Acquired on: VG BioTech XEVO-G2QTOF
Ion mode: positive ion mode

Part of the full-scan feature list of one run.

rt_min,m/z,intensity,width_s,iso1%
11.76,365.149,1.4e2,5,-
11.77,637.418,4.1e2,5,-
11.77,919.719,1.4e2,13,-
11.77,413.178,1.4e2,3,-
11.78,236.142,3.2e2,3,-
11.78,182.193,2.0e2,9,-
11.78,207.159,1.6e2,3,-
11.79,589.405,3.5e2,5,-
11.79,279.100,2.6e2,11,-
11.79,236.960,2.0e2,7,-
11.79,122.924,1.5e2,8,-
11.80,254.151,3.1e2,10,-
11.80,369.194,2.0e2,5,-
11.80,638.413,1.8e2,8,63
11.80,421.244,1.5e2,15,-
11.80,337.221,1.4e2,9,-
11.80,413.159,1.2e2,11,-
11.81,351.189,3.8e2,20,-
11.81,240.164,3.2e2,5,-
11.81,363.160,2.1e2,10,-
11.81,337.212,2.0e2,14,-
11.81,942.616,1.8e2,7,-
11.81,638.424,1.6e2,7,-
11.81,121.065,1.4e2,6,-
11.81,345.040,1.4e2,9,-
11.85,353.211,3.9e2,15,-
11.85,242.284,2.9e2,4,-
11.85,365.175,2.7e2,8,-
11.85,182.188,2.4e2,13,-
11.85,399.174,2.0e2,9,-
11.85,721.479,1.5e2,6,-
11.85,333.166,1.4e2,11,-
11.86,383.180,1.8e2,13,-
11.86,363.151,1.8e2,7,-
11.86,797.162,1.6e2,8,-
11.87,787.442,1.9e2,3,-
11.87,347.190,1.2e2,11,-
11.88,813.496,5.2e2,6,55
11.88,354.414,3.7e2,8,-
11.88,266.152,3.2e2,2,-
11.88,246.119,2.2e2,7,-
11.88,381.167,2.2e2,11,-
11.88,548.826,1.4e2,7,-
11.89,234.965,2.2e2,5,-
11.91,505.313,3.1e2,7,-
11.91,182.193,2.6e2,7,-
11.91,189.961,1.6e2,8,-
11.91,186.982,1.3e2,13,-
11.92,136.019,2.2e2,14,-
11.92,549.330,1.8e2,12,-
11.92,853.559,1.4e2,9,-
11.93,515.853,5.0e2,7,-
11.93,184.986,2.6e2,16,-
11.93,254.154,2.3e2,5,-
11.93,202.181,2.2e2,14,-
11.93,170.097,2.0e2,7,-
11.93,429.000,1.6e2,26,-
11.93,607.292,1.5e2,8,-
11.93,494.343,1.4e2,10,-
11.93,559.881,1.4e2,7,-
11.94,1013.679,2.9e2,7,-
11.94,970.625,2.1e2,8,-
11.94,1013.644,2.0e2,7,-
11.94,839.574,1.8e2,8,-
11.94,273.163,1.4e2,6,-
11.97,515.846,1.9e2,10,-
11.98,504.302,4.8e2,7,67
11.98,200.166,2.3e2,8,-
11.98,751.529,2.3e2,5,-
11.98,570.339,1.7e2,7,-
11.98,525.227,1.4e2,5,-
11.98,904.705,1.4e2,5,-
11.99,925.605,5.1e2,6,-
11.99,706.494,4.2e2,3,-
11.99,183.982,2.2e2,5,-
11.99,548.845,1.7e2,10,-
11.99,927.609,1.5e2,10,-
12.00,794.549,4.8e2,6,-
12.00,881.575,4.6e2,5,-
12.00,662.480,3.9e2,2,-
12.00,367.192,3.1e2,7,-
12.00,1014.672,2.8e2,6,-
12.00,363.156,2.2e2,10,-
12.00,772.625,2.0e2,5,-
12.00,684.568,1.7e2,7,-
12.00,482.300,1.7e2,8,-
12.00,184.981,1.6e2,5,-
12.00,102.075,1.4e2,8,-
12.00,109.021,1.2e2,32,-
12.02,969.662,4.9e2,3,-
12.02,750.530,3.3e2,8,-
12.02,251.186,2.4e2,7,-
12.02,111.022,1.8e2,4,-
12.02,231.100,1.8e2,4,-
12.02,677.464,1.3e2,7,-
12.03,354.408,5.1e2,14,-
12.03,816.648,2.2e2,3,-
12.03,187.128,1.7e2,8,-
12.03,112.017,1.6e2,18,-
12.03,904.687,1.4e2,4,-
12.03,552.472,1.3e2,5,-
12.04,925.634,5.1e2,10,-
12.04,882.611,3.6e2,6,-
12.04,529.393,3.1e2,6,47
12.04,143.125,2.6e2,6,-
12.04,565.151,2.6e2,11,-
12.04,728.600,1.8e2,4,-
12.05,926.613,2.1e2,6,-
12.05,485.335,1.6e2,12,-
12.05,275.134,1.3e2,6,-
12.06,289.134,2.8e2,12,-
12.06,750.521,2.2e2,6,-
12.06,365.158,2.0e2,6,-
12.06,122.925,1.7e2,15,-
12.06,663.465,1.7e2,10,-
12.06,223.991,1.2e2,8,-
12.07,367.184,3.2e2,5,-
12.07,749.534,3.1e2,4,-
12.07,441.336,2.8e2,6,-
12.07,485.363,2.7e2,6,41
12.07,158.114,2.3e2,5,-
12.07,182.189,2.2e2,10,-
12.07,242.287,2.0e2,8,-
12.07,399.192,1.7e2,6,-
12.07,337.205,1.3e2,6,-
12.08,112.086,3.3e2,5,-
12.08,381.162,1.7e2,14,-
12.08,202.175,1.6e2,8,-
12.08,321.126,1.3e2,5,-
12.11,121.065,1.3e2,8,-
12.11,331.148,1.3e2,5,-
12.13,427.375,5.2e2,7,-
12.13,277.104,1.6e2,7,-
12.14,236.961,2.8e2,9,-
12.14,882.601,1.8e2,3,-
12.16,234.963,4.2e2,15,-
12.16,132.137,1.8e2,6,-
12.17,254.151,3.0e2,11,-
12.17,170.093,1.9e2,7,-
12.17,428.996,1.9e2,19,-
12.17,102.091,1.6e2,22,-
12.17,184.128,1.2e2,11,-
12.18,379.148,1.4e2,6,-
12.19,381.168,1.6e2,12,-
12.19,526.325,1.4e2,3,-
12.20,184.984,2.3e2,7,-
12.20,181.986,1.3e2,7,-
12.21,351.191,4.3e2,18,-
12.21,677.444,1.2e2,5,-
12.24,207.155,1.8e2,5,-
12.24,277.989,1.7e2,7,-
12.24,275.132,1.4e2,6,-
12.24,102.073,1.4e2,8,-
12.25,336.204,1.5e2,13,-
12.25,235.139,1.4e2,7,-
12.25,326.377,1.2e2,8,-
12.25,180.993,1.2e2,11,-
12.27,383.177,1.4e2,14,-
12.28,273.110,1.8e2,8,-
12.29,170.097,2.2e2,7,-
12.29,136.019,1.8e2,4,-
12.29,184.988,1.6e2,4,-
12.31,354.409,4.5e2,9,-
12.31,158.114,2.9e2,7,-
12.31,183.989,1.6e2,7,-
12.31,184.132,1.6e2,9,-
12.32,353.214,2.5e2,9,-
12.32,200.163,2.1e2,17,-
12.32,290.147,1.5e2,6,-
12.33,353.208,3.6e2,8,-
12.33,236.964,3.5e2,7,-
12.34,565.147,2.9e2,12,-
12.34,138.994,2.7e2,16,-
12.34,275.125,2.6e2,11,-
12.34,429.169,1.5e2,8,-
12.34,198.147,1.5e2,6,-
12.35,251.186,2.3e2,5,-
12.35,183.985,2.1e2,15,-
12.35,189.962,1.9e2,7,-
12.38,338.338,1.6e2,7,-
12.38,102.074,1.4e2,14,-
12.38,151.097,1.2e2,9,-
12.39,236.143,2.6e2,4,-
12.39,231.096,2.2e2,5,-
12.39,399.193,1.4e2,12,-
12.40,765.515,1.3e2,9,-
12.41,225.168,5.6e2,20,-
12.41,171.146,5.0e2,14,-
12.41,233.080,2.4e2,16,-
12.41,429.238,2.1e2,6,-
12.41,136.023,1.7e2,16,-
12.41,331.145,1.4e2,4,-
12.42,254.152,3.1e2,13,-
12.42,284.330,2.0e2,33,-
12.42,181.985,1.3e2,4,-
12.43,381.161,2.0e2,8,-
12.44,425.160,2.2e2,5,-
12.44,893.700,1.6e2,14,-
12.45,234.959,3.8e2,5,-
12.45,231.098,2.6e2,14,-
